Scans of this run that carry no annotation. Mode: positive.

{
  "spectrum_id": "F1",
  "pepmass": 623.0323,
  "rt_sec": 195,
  "peaks": [[287.948,5],[289.945,6],[331.954,12],[351.961,8],[353.953,5],[393.971,21],[395.966,5],[413.978,13],[415.973,13],[455.987,17],[457.986,7],[475.994,23],[477.989,39],[540.006,97],[541.010,13],[558.018,33],[559.020,4],[623.032,100]]
}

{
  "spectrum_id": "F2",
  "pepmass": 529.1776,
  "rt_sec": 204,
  "peaks": [[107.084,6],[108.989,12],[124.997,5],[126.020,9],[137.093,5],[149.134,7],[184.074,100],[199.152,14],[215.147,7],[237.068,6],[315.232,8],[334.248,5],[335.236,8],[349.222,6],[350.216,9],[403.260,5],[413.201,6],[527.218,7]]
}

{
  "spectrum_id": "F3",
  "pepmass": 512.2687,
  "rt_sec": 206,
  "peaks": [[105.071,11],[126.021,20],[145.100,8],[155.083,11],[157.103,11],[184.072,100],[209.133,14],[210.134,10],[221.130,11],[223.143,8],[227.143,17],[303.010,8],[315.208,13],[333.219,29],[334.217,8],[351.234,8],[479.218,9],[510.248,13]]
}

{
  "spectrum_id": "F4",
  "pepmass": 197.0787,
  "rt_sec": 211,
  "peaks": [[126.973,6],[139.072,6],[143.073,14],[146.058,6],[157.091,9],[158.064,15],[168.083,10],[170.097,100],[171.105,35],[175.063,6]]
}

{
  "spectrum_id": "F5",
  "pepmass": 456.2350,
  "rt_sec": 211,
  "peaks": [[104.107,8],[123.079,5],[140.109,7],[174.095,6],[181.079,6],[184.073,100],[185.085,7],[201.027,6],[207.115,7],[213.092,5],[243.068,5],[251.088,6],[456.229,14]]
}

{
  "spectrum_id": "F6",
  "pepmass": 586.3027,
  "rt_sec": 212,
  "peaks": [[104.106,6],[126.021,14],[184.072,100],[185.074,4],[209.132,5],[220.077,5],[227.144,6],[250.116,8],[251.139,4],[251.178,8],[265.153,5],[287.081,5],[324.113,6],[333.246,5],[341.153,5],[377.248,10],[550.282,7],[584.241,4]]
}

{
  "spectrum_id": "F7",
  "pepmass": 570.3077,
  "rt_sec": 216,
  "peaks": [[104.109,14],[125.000,11],[184.074,100],[185.077,8],[226.165,6],[248.087,7],[251.181,9],[253.154,6],[263.143,7],[263.174,9],[345.262,7],[363.271,15],[391.264,8],[409.274,6],[491.310,8],[516.284,8],[522.285,10],[534.281,7]]
}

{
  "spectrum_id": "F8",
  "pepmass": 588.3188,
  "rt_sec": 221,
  "peaks": [[125.093,10],[159.114,9],[184.073,100],[208.122,10],[250.108,10],[264.086,9],[363.270,9],[379.270,12],[381.283,14],[391.266,17],[409.269,13],[414.270,11],[427.279,12],[506.299,13],[532.271,20],[534.291,17],[550.277,34],[568.281,10]]
}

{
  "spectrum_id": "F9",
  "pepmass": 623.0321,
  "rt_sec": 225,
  "peaks": [[289.943,6],[290.928,4],[331.954,11],[351.960,8],[353.956,4],[393.970,20],[395.969,4],[413.978,14],[415.973,13],[455.986,19],[457.982,5],[475.994,23],[477.988,36],[478.991,4],[540.005,100],[541.009,12],[558.016,32],[623.032,93]]
}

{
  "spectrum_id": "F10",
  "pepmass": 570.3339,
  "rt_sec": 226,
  "peaks": [[104.109,8],[126.022,5],[184.073,100],[185.076,5],[236.058,3],[248.095,4],[250.110,17],[251.180,5],[267.174,4],[269.186,4],[277.198,3],[347.272,3],[375.268,6],[393.280,11],[500.284,10],[501.289,4],[518.290,9],[536.302,6]]
}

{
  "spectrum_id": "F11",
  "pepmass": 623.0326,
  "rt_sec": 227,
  "peaks": [[184.074,5],[269.938,5],[289.945,7],[331.954,11],[351.961,8],[393.972,24],[395.970,5],[413.976,14],[415.972,15],[455.987,22],[475.994,24],[477.990,38],[478.991,5],[540.006,100],[541.009,12],[558.018,37],[559.020,6],[623.032,94]]
}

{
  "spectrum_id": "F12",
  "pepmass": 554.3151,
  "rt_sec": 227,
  "peaks": [[126.023,23],[184.073,100],[248.094,17],[249.163,15],[250.108,40],[250.168,11],[251.176,22],[269.190,10],[277.193,12],[347.276,17],[365.286,16],[375.265,32],[393.283,18],[411.289,17],[500.281,33],[501.281,11],[518.292,19],[536.302,11]]
}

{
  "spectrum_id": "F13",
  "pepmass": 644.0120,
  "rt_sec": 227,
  "peaks": [[104.105,15],[123.046,6],[159.123,5],[165.128,5],[168.003,6],[184.072,100],[247.113,5],[311.142,5],[318.098,7],[379.214,6],[386.116,6],[432.166,6],[499.258,6],[568.216,6],[602.021,9],[624.263,7],[628.281,6],[642.234,12]]
}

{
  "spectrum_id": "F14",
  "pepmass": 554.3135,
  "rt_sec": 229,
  "peaks": [[126.025,16],[145.104,7],[157.097,6],[184.074,100],[225.162,7],[249.163,10],[250.110,21],[251.178,14],[267.174,10],[365.281,8],[375.272,7],[393.282,11],[459.310,9],[487.173,9],[500.287,19],[501.296,8],[505.193,9],[518.294,9]]
}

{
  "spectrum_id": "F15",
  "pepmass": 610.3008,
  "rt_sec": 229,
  "peaks": [[104.104,8],[148.003,18],[184.075,100],[187.085,5],[250.118,5],[257.181,4],[405.158,4],[467.277,10],[483.284,6],[485.295,9],[486.292,7],[540.282,7],[550.227,4],[576.296,4],[590.279,4],[592.288,15],[594.298,4],[608.275,7]]
}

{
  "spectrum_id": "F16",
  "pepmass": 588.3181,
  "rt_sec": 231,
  "peaks": [[184.073,100],[249.164,19],[251.181,29],[267.175,21],[361.255,18],[379.261,25],[381.279,19],[391.263,16],[393.277,18],[409.273,33],[467.282,29],[504.279,29],[516.282,19],[522.280,16],[534.295,19],[536.299,20],[552.291,34],[553.297,19]]
}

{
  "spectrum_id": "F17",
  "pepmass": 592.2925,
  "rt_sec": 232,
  "peaks": [[148.004,9],[184.072,48],[185.079,5],[199.150,5],[251.178,8],[267.177,7],[393.289,5],[449.265,9],[450.265,7],[465.248,4],[466.293,8],[467.277,100],[468.279,30],[500.292,6],[518.289,11],[536.303,10],[575.282,5],[592.292,63]]
}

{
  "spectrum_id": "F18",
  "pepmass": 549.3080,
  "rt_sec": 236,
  "peaks": [[145.102,11],[157.102,9],[159.118,13],[184.072,49],[197.132,8],[213.163,10],[251.179,21],[253.194,8],[269.193,9],[379.299,54],[380.304,19],[397.309,100],[398.313,32],[415.319,61],[416.323,18],[459.256,10],[477.266,12],[478.265,9]]
}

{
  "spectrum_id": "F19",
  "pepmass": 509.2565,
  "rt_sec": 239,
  "peaks": [[104.107,12],[124.999,6],[145.104,3],[164.118,2],[184.073,100],[185.079,5],[209.136,2],[258.105,2],[325.237,2],[326.237,2],[333.224,2],[490.289,3],[507.203,2],[507.286,2]]
}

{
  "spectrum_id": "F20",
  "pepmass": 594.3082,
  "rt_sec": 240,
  "peaks": [[148.004,100],[184.074,98],[250.110,10],[433.272,26],[434.280,18],[469.294,16],[540.282,29],[541.281,18],[542.291,17],[552.235,13],[556.266,15],[558.288,24],[559.279,11],[560.286,21],[570.229,12],[576.296,29],[577.303,12],[594.304,36]]
}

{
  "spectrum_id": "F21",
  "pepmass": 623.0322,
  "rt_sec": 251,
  "peaks": [[289.943,6],[331.953,10],[351.961,6],[393.970,18],[413.977,12],[415.972,12],[455.987,18],[457.984,5],[475.994,19],[477.989,36],[540.006,94],[541.008,10],[558.017,32],[623.031,100]]
}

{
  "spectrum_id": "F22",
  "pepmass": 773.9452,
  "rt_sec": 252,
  "peaks": [[208.064,2],[337.252,18],[338.258,4],[462.266,100],[463.271,28],[464.269,8],[480.277,42],[481.282,15],[482.278,3],[498.288,20],[499.294,8],[500.292,3],[516.300,7],[517.301,3]]
}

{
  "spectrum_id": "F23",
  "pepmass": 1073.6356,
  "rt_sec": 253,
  "peaks": [[208.064,12],[337.254,15],[338.257,8],[379.298,11],[462.266,97],[463.270,26],[480.278,38],[481.279,9],[498.288,26],[499.296,8],[504.313,100],[505.316,34],[506.314,13],[516.301,28],[522.323,51],[523.329,19],[540.333,8],[558.345,10]]
}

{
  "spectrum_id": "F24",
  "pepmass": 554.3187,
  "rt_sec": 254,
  "peaks": [[104.108,9],[126.022,5],[145.103,5],[184.074,100],[185.075,7],[199.147,4],[227.178,4],[250.112,5],[269.189,4],[379.299,10],[393.279,6],[411.289,7],[412.294,4],[429.301,8],[473.323,17],[474.326,6],[504.313,21],[536.307,4]]
}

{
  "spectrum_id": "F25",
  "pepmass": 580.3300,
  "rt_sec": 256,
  "peaks": [[104.109,13],[126.024,7],[148.004,100],[149.999,3],[157.113,4],[159.113,4],[184.074,95],[187.143,3],[227.142,3],[417.282,6],[505.301,6],[506.316,3],[526.298,41],[527.300,12],[528.283,8],[544.302,10],[562.316,5],[578.291,8]]
}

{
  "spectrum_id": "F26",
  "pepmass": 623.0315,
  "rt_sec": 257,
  "peaks": [[184.074,4],[289.943,7],[290.927,5],[329.958,4],[331.955,10],[351.959,7],[353.957,5],[393.970,20],[413.977,15],[415.972,15],[455.987,21],[457.983,7],[475.993,22],[477.990,42],[540.005,98],[541.008,11],[558.016,31],[623.031,100]]
}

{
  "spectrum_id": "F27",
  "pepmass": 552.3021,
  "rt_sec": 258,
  "peaks": [[104.108,12],[126.022,5],[157.102,4],[184.073,100],[185.074,4],[250.109,5],[253.194,5],[267.176,5],[375.271,5],[393.279,8],[397.308,4],[415.321,5],[457.328,6],[461.269,4],[475.340,28],[500.279,6],[518.307,5],[536.327,5]]
}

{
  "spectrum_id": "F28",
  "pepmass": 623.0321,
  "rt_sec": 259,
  "peaks": [[289.944,5],[331.953,9],[351.960,6],[353.956,4],[393.970,17],[413.976,11],[415.973,10],[455.986,17],[457.984,6],[475.993,19],[477.989,32],[540.006,85],[541.008,11],[558.016,29],[559.018,4],[623.031,100]]
}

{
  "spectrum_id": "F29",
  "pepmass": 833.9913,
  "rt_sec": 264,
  "peaks": [[377.284,6],[395.294,7],[413.302,2],[420.219,2],[502.298,32],[503.302,11],[504.302,3],[520.308,59],[521.312,19],[522.310,6],[536.303,2],[538.319,100],[539.322,34],[540.321,10],[541.323,2],[556.329,50],[557.333,16],[558.332,5]]
}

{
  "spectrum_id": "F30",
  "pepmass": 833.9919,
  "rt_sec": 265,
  "peaks": [[377.284,8],[395.294,8],[396.296,2],[413.304,3],[420.221,2],[502.298,34],[503.301,12],[504.305,5],[520.309,63],[521.312,22],[522.310,6],[538.319,100],[539.322,33],[540.322,10],[541.318,2],[556.330,47],[557.332,19],[558.331,4]]
}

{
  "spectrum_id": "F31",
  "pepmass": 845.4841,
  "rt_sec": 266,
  "peaks": [[184.075,6],[377.282,6],[502.299,26],[503.303,10],[504.307,7],[518.293,11],[520.307,83],[521.312,36],[522.310,15],[536.304,10],[538.318,100],[539.319,29],[540.321,13],[556.328,44],[557.336,17],[578.311,64],[579.315,18],[580.315,7]]
}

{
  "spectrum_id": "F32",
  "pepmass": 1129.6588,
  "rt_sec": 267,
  "peaks": [[500.282,5],[502.298,13],[504.310,5],[518.291,15],[519.297,5],[520.308,100],[521.311,31],[522.309,13],[536.304,23],[537.303,7],[538.320,87],[539.323,30],[540.323,9],[554.314,7],[556.330,38],[557.333,14],[574.341,4],[596.325,5]]
}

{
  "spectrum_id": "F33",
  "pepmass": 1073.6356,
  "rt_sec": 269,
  "peaks": [[464.283,23],[465.284,8],[479.280,7],[482.293,9],[497.291,7],[502.298,18],[504.313,100],[505.318,32],[506.318,9],[520.308,47],[521.311,16],[522.324,62],[523.328,21],[538.321,13],[540.335,33],[541.337,9],[556.330,12],[558.344,17]]
}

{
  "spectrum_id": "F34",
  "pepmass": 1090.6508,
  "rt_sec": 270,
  "peaks": [[379.298,4],[504.314,100],[505.317,33],[506.316,9],[507.314,2],[520.310,3],[522.324,64],[523.328,21],[524.326,5],[540.335,27],[541.338,9],[542.337,3],[558.345,14],[559.348,4]]
}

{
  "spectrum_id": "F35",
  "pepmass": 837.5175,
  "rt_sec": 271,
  "peaks": [[379.299,5],[504.313,100],[505.317,34],[506.315,10],[507.316,2],[522.324,57],[523.327,19],[524.326,6],[540.334,23],[541.337,8],[542.337,3],[558.345,10],[559.347,3]]
}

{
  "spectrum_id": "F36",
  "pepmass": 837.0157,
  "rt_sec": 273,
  "peaks": [[379.299,5],[504.313,100],[505.317,32],[506.315,9],[522.324,57],[523.327,19],[524.326,6],[540.335,25],[541.338,8],[542.336,2],[558.345,11],[559.348,3]]
}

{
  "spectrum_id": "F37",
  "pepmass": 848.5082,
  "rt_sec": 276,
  "peaks": [[379.301,4],[504.314,100],[505.317,34],[506.317,11],[522.324,56],[523.329,20],[524.326,6],[526.297,7],[540.336,23],[541.339,9],[544.307,16],[545.309,5],[558.347,8],[562.317,30],[563.322,12],[580.328,100],[581.331,36],[582.329,11]]
}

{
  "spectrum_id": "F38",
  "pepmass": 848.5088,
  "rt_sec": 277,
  "peaks": [[379.300,7],[504.313,100],[505.316,36],[506.316,9],[522.324,55],[523.328,22],[524.327,6],[526.296,7],[540.333,18],[541.338,7],[544.306,17],[545.307,4],[558.344,7],[562.315,31],[563.319,11],[580.327,96],[581.330,30],[582.331,12]]
}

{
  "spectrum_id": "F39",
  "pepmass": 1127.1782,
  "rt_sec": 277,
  "peaks": [[504.312,55],[505.316,17],[506.318,6],[522.323,69],[523.328,20],[524.326,6],[540.335,51],[541.336,16],[542.339,6],[558.345,40],[559.347,11],[562.316,7],[580.328,100],[581.331,34],[582.330,10],[1115.681,17],[1116.687,9],[1117.686,6]]
}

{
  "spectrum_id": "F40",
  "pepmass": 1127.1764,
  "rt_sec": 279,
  "peaks": [[504.314,57],[505.317,19],[506.317,5],[522.323,71],[523.328,21],[524.327,7],[540.335,57],[541.337,18],[542.339,4],[558.344,36],[559.349,12],[562.317,7],[580.326,100],[581.330,28],[582.328,9],[1115.682,15],[1116.688,12],[1117.692,6]]
}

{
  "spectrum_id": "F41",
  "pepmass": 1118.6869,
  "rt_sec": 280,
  "peaks": [[379.299,4],[504.313,100],[505.316,37],[506.316,11],[507.317,2],[522.324,71],[523.327,26],[524.326,8],[540.335,28],[541.339,11],[542.337,3],[558.345,12],[559.349,4],[1115.683,3],[1116.686,2]]
}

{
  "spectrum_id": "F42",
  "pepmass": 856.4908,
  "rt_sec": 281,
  "peaks": [[379.298,7],[504.313,100],[505.315,34],[506.316,12],[522.325,52],[523.327,19],[524.334,7],[526.296,5],[540.335,14],[541.336,6],[542.263,6],[544.309,4],[562.317,15],[580.327,41],[581.333,12],[596.292,23],[597.296,7],[602.306,6]]
}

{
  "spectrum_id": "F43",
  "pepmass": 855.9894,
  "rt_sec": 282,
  "peaks": [[379.299,6],[504.313,100],[505.316,32],[506.316,9],[522.326,50],[523.330,19],[524.324,6],[540.337,17],[541.335,4],[542.264,6],[544.308,4],[558.348,5],[562.313,9],[578.285,4],[580.328,51],[581.329,12],[596.294,23],[597.295,10]]
}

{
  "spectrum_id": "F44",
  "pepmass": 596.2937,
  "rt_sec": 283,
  "peaks": [[104.107,2],[148.003,3],[184.073,19],[185.074,2],[187.141,1],[215.106,1],[504.307,1],[505.314,1],[526.299,1],[542.261,1],[558.236,2],[560.271,3],[576.264,1],[578.279,12],[579.284,3],[580.284,2],[594.279,2],[596.292,100]]
}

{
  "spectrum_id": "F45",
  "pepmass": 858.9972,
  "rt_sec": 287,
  "peaks": [[184.072,17],[504.316,67],[505.318,35],[506.317,10],[522.323,40],[523.331,12],[540.339,14],[542.256,9],[544.311,10],[558.348,7],[562.317,33],[563.318,12],[580.329,100],[581.330,30],[582.327,8],[596.294,18],[597.305,7],[602.324,8]]
}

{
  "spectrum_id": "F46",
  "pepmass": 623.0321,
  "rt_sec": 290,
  "peaks": [[184.073,11],[289.943,6],[291.940,5],[331.953,11],[351.960,8],[353.954,5],[393.970,20],[411.981,5],[413.976,14],[415.972,15],[455.987,21],[457.981,6],[475.994,23],[477.989,37],[540.006,99],[541.008,12],[558.015,31],[623.031,100]]
}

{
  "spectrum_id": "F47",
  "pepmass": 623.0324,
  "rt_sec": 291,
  "peaks": [[184.073,11],[269.937,4],[289.943,8],[290.929,5],[331.952,13],[351.960,9],[393.970,22],[395.969,4],[413.976,13],[415.972,14],[455.987,17],[457.982,6],[475.996,21],[477.990,36],[540.006,100],[541.007,12],[558.017,37],[623.033,92]]
}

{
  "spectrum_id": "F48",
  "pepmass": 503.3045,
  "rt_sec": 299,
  "peaks": [[145.099,6],[147.118,8],[159.120,6],[184.074,10],[187.147,6],[213.166,14],[215.180,8],[227.180,10],[241.195,10],[243.208,9],[253.195,16],[254.201,6],[255.208,11],[281.226,8],[351.304,100],[352.310,27],[369.317,9],[449.272,12]]
}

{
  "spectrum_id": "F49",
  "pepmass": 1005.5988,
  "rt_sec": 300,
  "peaks": [[184.074,8],[253.195,5],[271.207,5],[351.305,39],[352.308,12],[369.315,100],[370.316,23],[371.320,3],[387.324,47],[388.331,13],[405.338,5],[449.271,44],[450.276,12],[467.283,98],[468.285,28],[469.281,5],[520.338,4],[538.351,4]]
}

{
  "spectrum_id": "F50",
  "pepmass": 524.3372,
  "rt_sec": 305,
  "peaks": [[104.107,11],[124.999,5],[126.021,3],[135.115,3],[161.131,3],[184.074,100],[185.076,6],[215.178,3],[250.108,3],[255.209,4],[427.317,14],[445.325,12],[446.329,5],[492.310,6],[504.310,3],[506.327,8],[507.334,3],[524.332,7]]
}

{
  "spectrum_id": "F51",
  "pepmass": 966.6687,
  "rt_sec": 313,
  "peaks": [[104.106,3],[184.074,14],[379.300,13],[380.303,5],[396.326,96],[397.330,28],[398.327,6],[412.318,4],[414.336,100],[415.340,25],[416.341,4],[432.348,15],[450.357,10],[451.362,3],[463.289,4],[481.298,11],[482.303,4],[506.328,4]]
}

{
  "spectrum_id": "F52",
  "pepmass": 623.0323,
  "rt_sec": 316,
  "peaks": [[184.073,6],[289.944,4],[290.927,4],[331.954,11],[351.961,9],[393.971,19],[395.965,4],[413.977,12],[415.973,12],[455.987,17],[457.984,5],[475.995,19],[477.989,35],[478.987,4],[540.006,92],[541.010,11],[558.017,32],[623.032,100]]
}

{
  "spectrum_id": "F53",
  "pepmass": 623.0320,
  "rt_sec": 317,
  "peaks": [[184.074,7],[287.948,4],[289.943,6],[331.955,11],[333.949,4],[351.961,10],[353.954,4],[393.971,22],[413.977,13],[415.972,13],[455.988,20],[457.984,6],[475.994,23],[477.990,39],[540.006,98],[541.008,11],[558.017,34],[623.032,100]]
}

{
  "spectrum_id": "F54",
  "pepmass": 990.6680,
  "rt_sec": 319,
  "peaks": [[104.108,13],[184.072,69],[185.077,5],[381.317,6],[468.308,8],[469.305,4],[506.331,50],[507.330,19],[508.339,4],[510.326,4],[512.336,4],[524.341,6],[538.348,4],[564.325,4],[574.327,100],[575.329,28],[576.324,20],[577.341,5]]
}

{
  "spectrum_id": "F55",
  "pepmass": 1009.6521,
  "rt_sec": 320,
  "peaks": [[104.107,7],[184.073,15],[450.297,5],[468.308,100],[469.311,24],[470.312,5],[506.330,3]]
}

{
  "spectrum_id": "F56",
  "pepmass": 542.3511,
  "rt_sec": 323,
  "peaks": [[104.109,10],[126.021,12],[149.131,6],[173.132,7],[175.151,6],[184.074,100],[185.077,13],[215.179,9],[227.178,7],[243.211,7],[250.110,8],[255.212,7],[257.230,10],[283.241,7],[381.314,22],[504.312,12],[506.334,28],[507.334,15]]
}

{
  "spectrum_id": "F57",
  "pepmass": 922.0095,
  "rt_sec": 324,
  "peaks": [[104.109,4],[115.045,1],[184.073,38],[185.075,4],[279.122,1],[379.308,2],[457.230,2],[468.304,2],[501.328,4],[503.310,1],[504.317,4],[516.369,3],[517.362,2],[520.320,2],[596.287,2],[789.980,3],[919.418,2],[922.009,100]]
}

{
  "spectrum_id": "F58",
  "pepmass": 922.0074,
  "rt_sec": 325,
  "peaks": [[104.107,4],[184.075,46],[185.077,5],[282.285,3],[457.230,2],[490.298,2],[494.324,4],[502.318,2],[504.318,2],[506.320,2],[516.304,7],[520.337,3],[522.322,2],[544.357,2],[677.969,2],[789.992,2],[918.494,2],[922.009,100]]
}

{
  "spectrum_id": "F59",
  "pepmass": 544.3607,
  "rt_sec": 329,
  "peaks": [[104.107,8],[121.102,2],[124.999,4],[184.073,100],[185.077,9],[201.162,2],[229.191,3],[235.044,2],[264.130,2],[381.316,5],[506.330,4],[542.332,10],[544.358,36]]
}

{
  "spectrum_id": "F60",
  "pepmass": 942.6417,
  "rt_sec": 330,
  "peaks": [[104.107,10],[184.073,27],[476.313,5],[494.323,100],[495.327,26],[496.327,5],[516.304,2]]
}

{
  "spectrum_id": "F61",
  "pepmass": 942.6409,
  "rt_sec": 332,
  "peaks": [[104.108,34],[184.073,100],[185.077,8],[311.258,4],[457.230,44],[458.235,22],[459.238,7],[476.310,3],[494.323,58],[495.261,6],[495.328,16],[504.310,4],[516.306,98],[517.311,57],[518.316,15],[519.303,5],[520.325,13],[521.316,3]]
}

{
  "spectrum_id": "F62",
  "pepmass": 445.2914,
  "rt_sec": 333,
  "peaks": [[124.998,1],[133.100,1],[147.115,1],[149.130,1],[161.137,1],[171.116,1],[184.075,23],[197.129,1],[215.173,1],[223.148,1],[231.099,1],[240.101,1],[282.235,1],[371.288,1],[443.244,1],[443.274,1],[443.305,1],[445.293,100]]
}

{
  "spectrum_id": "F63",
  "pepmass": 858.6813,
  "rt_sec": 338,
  "peaks": [[184.073,6],[349.287,3],[367.299,90],[368.303,21],[369.307,4],[385.310,100],[386.313,26],[387.316,5],[403.320,10],[404.323,3],[438.357,32],[439.361,8],[443.313,14]]
}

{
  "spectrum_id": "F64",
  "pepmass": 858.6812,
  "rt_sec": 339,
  "peaks": [[184.073,83],[185.076,8],[349.290,6],[367.299,100],[368.302,24],[369.307,5],[383.292,7],[385.309,91],[386.316,31],[387.322,7],[399.329,6],[403.317,8],[436.343,7],[437.193,4],[438.355,27],[439.356,7],[441.296,9],[443.313,13]]
}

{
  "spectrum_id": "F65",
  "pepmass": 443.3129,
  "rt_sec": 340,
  "peaks": [[104.109,4],[123.119,4],[140.066,6],[159.117,10],[178.094,4],[184.072,78],[185.075,10],[193.078,4],[209.133,4],[210.102,5],[213.159,3],[216.077,3],[230.082,3],[285.130,3],[441.156,3],[441.217,4],[441.296,71],[443.312,100]]
}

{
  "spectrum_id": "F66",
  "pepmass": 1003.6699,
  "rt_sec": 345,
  "peaks": [[104.108,7],[184.073,100],[185.075,6],[459.248,3],[478.327,2],[490.330,3],[496.340,42],[497.343,9],[508.339,51],[509.342,14],[510.350,3],[512.371,12],[513.373,2],[518.321,8],[1003.671,7]]
}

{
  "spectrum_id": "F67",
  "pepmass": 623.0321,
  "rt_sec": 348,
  "peaks": [[184.073,51],[269.936,6],[289.944,9],[290.929,4],[331.955,12],[351.961,10],[393.969,24],[413.976,15],[415.972,15],[455.985,18],[457.983,7],[475.994,25],[477.989,41],[478.990,5],[540.005,99],[541.009,10],[558.016,33],[623.031,100]]
}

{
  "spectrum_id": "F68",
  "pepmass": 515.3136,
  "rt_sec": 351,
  "peaks": [[104.107,26],[146.982,10],[184.073,7],[313.274,14],[415.222,2],[459.247,100],[460.252,8],[478.326,3],[512.371,2]]
}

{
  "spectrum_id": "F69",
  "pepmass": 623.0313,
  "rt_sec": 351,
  "peaks": [[184.073,45],[289.944,8],[290.931,5],[329.954,5],[331.953,10],[351.962,9],[353.956,5],[393.970,22],[395.970,5],[413.975,13],[415.972,14],[455.988,15],[475.993,23],[477.988,34],[540.007,96],[541.010,12],[558.016,31],[623.033,100]]
}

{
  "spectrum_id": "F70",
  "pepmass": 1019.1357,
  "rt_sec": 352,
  "peaks": [[104.107,5],[184.073,51],[185.076,3],[478.330,2],[496.339,100],[497.342,27],[498.343,6],[510.354,2],[518.318,9],[519.325,5],[522.354,85],[523.358,24],[524.361,4],[625.451,3]]
}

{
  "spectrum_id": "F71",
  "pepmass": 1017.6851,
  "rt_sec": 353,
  "peaks": [[104.108,7],[184.073,100],[185.077,6],[478.329,4],[496.339,67],[497.342,18],[498.346,3],[518.319,3],[522.354,50],[523.358,16],[524.361,2],[1017.685,11]]
}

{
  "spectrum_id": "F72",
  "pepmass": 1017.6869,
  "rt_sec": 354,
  "peaks": [[104.108,6],[184.073,100],[185.076,6],[478.326,3],[496.339,52],[497.340,14],[498.345,4],[518.321,4],[522.354,36],[523.358,11],[1017.688,6]]
}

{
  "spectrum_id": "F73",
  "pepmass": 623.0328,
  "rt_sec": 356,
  "peaks": [[184.073,100],[185.076,5],[289.945,4],[331.957,9],[351.959,7],[393.969,16],[413.976,9],[415.975,10],[455.989,12],[457.983,7],[475.994,17],[477.989,27],[478.989,5],[540.006,73],[541.006,9],[558.016,21],[559.017,4],[623.033,83]]
}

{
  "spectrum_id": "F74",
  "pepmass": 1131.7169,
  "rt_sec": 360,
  "peaks": [[104.108,14],[184.073,80],[185.077,2],[482.369,2],[485.268,3],[496.338,2],[504.342,5],[505.344,3],[522.355,100],[523.357,32],[524.361,6],[544.334,14],[545.338,5],[610.372,56],[611.373,16],[612.375,5],[688.392,2],[1131.727,16]]
}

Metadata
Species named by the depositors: Chordata
Acquired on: maXis
Health: no disease reported
Extract: methanol (100%)
Method: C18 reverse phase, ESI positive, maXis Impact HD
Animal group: reptile
Material: feces (bile acid extract)
Dataset: TEST Bile Acids
